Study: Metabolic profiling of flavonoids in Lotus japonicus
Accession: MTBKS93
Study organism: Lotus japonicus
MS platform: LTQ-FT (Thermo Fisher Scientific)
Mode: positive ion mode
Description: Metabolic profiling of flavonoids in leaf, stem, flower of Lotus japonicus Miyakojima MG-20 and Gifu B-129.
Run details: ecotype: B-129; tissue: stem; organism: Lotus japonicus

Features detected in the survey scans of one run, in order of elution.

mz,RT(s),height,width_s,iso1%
832.2864,2156,4.6e4,11,35
764.2757,2156,3.9e4,10,40
760.3016,2156,2.6e4,10,51
568.2387,2157,3.8e4,8,32
249.2058,2157,3.8e4,6,-
533.2016,2157,1.6e4,7,-
828.2634,2158,7.7e4,11,21
850.2453,2158,1.7e4,9,-
379.0388,2159,4.4e4,3,-
378.0349,2160,5.7e4,8,-
849.2419,2160,4.4e4,11,-
413.6307,2160,1.7e4,6,30
249.2059,2161,4.1e4,6,-
308.1160,2161,1.8e4,6,-
376.0380,2163,6.5e4,14,-
733.1585,2163,2.2e4,12,39
266.2324,2164,4.5e4,21,-
308.1161,2164,2.6e4,5,-
857.2705,2165,4.0e4,13,45
681.1705,2166,2.1e4,4,-
1141.6003,2166,2.0e4,3,-
249.2059,2166,4.2e4,9,-
207.1582,2167,9.9e4,3,-
379.0379,2167,5.5e4,3,-
405.2031,2170,3.6e4,4,-
376.0379,2171,6.3e4,6,21
761.2510,2171,2.3e4,4,-
796.2898,2171,2.2e4,9,-
765.2209,2172,7.7e4,8,30
380.1334,2172,3.3e4,9,35
781.1955,2172,1.6e4,9,-
380.1296,2173,1.6e4,9,-
762.2717,2174,3.1e4,10,30
1109.6659,2175,2.0e4,3,-
1140.6057,2176,2.2e4,4,-
570.3292,2177,3.0e4,3,-
249.2058,2177,3.8e4,4,-
758.2864,2177,2.2e4,10,47
252.0865,2178,2.0e4,5,-
492.2438,2179,9.6e4,11,23
497.1990,2179,2.2e4,11,-
271.1878,2179,2.0e4,6,-
327.1072,2185,3.0e4,4,-
761.2262,2185,2.2e4,8,41
550.8484,2185,2.0e4,54,-
722.2368,2185,1.9e4,8,-
271.1878,2185,1.8e4,6,-
756.2706,2186,9.8e4,10,41
721.2337,2187,4.1e4,10,-
249.2059,2187,4.1e4,11,-
344.1339,2188,2.3e4,10,-
726.2601,2189,3.0e4,8,-
1165.5266,2189,1.9e4,8,62
681.1646,2189,2.0e4,6,-
804.2916,2191,3.0e4,10,55
271.1877,2191,2.3e4,8,-
249.2059,2192,4.3e4,7,-
266.2324,2193,4.1e4,11,-
1101.6549,2193,2.0e4,6,-
540.9434,2196,3.3e4,4,-
570.3262,2196,2.5e4,3,-
580.1614,2197,2.7e4,3,-
517.1889,2197,1.8e4,11,-
979.2711,2197,1.6e4,8,-
512.2337,2198,6.2e4,9,24
602.1565,2199,2.7e4,21,-
290.0863,2200,7.5e4,4,-
887.7277,2200,7.1e4,19,-
888.2287,2200,3.2e4,18,-
250.2100,2200,4.4e4,3,-
887.2022,2200,3.0e4,2,-
1195.2898,2201,2.4e4,19,-
589.6592,2201,2.3e4,19,-
1177.8123,2201,2.3e4,17,-
619.1593,2201,1.9e4,5,-
810.3435,2201,4.9e4,4,-
378.0350,2202,6.7e4,19,-
249.2059,2202,4.4e4,5,-
271.1879,2202,2.7e4,7,-
1182.3228,2202,1.6e4,16,-
582.1788,2204,4.7e4,14,-
1017.3436,2204,1.7e4,8,-
1158.3378,2205,8.9e4,15,33
871.2865,2205,5.4e4,9,41
362.6149,2205,2.5e4,10,40
1157.2894,2205,1.8e4,14,67
590.1609,2205,1.6e4,17,36
1465.3892,2205,2.9e4,16,-
480.9813,2206,2.2e4,3,-
376.0380,2206,7.5e4,35,-
378.0351,2206,7.0e4,13,-
1177.3109,2207,4.8e4,16,-
1101.6545,2207,2.4e4,10,-
380.0316,2208,5.6e4,4,-
1466.8946,2208,2.4e4,14,-
887.2047,2209,2.6e4,3,-
1176.3077,2209,5.3e4,17,140
1219.2475,2209,2.1e4,19,-
609.2684,2209,2.0e4,9,-
1465.8931,2210,4.7e4,14,-
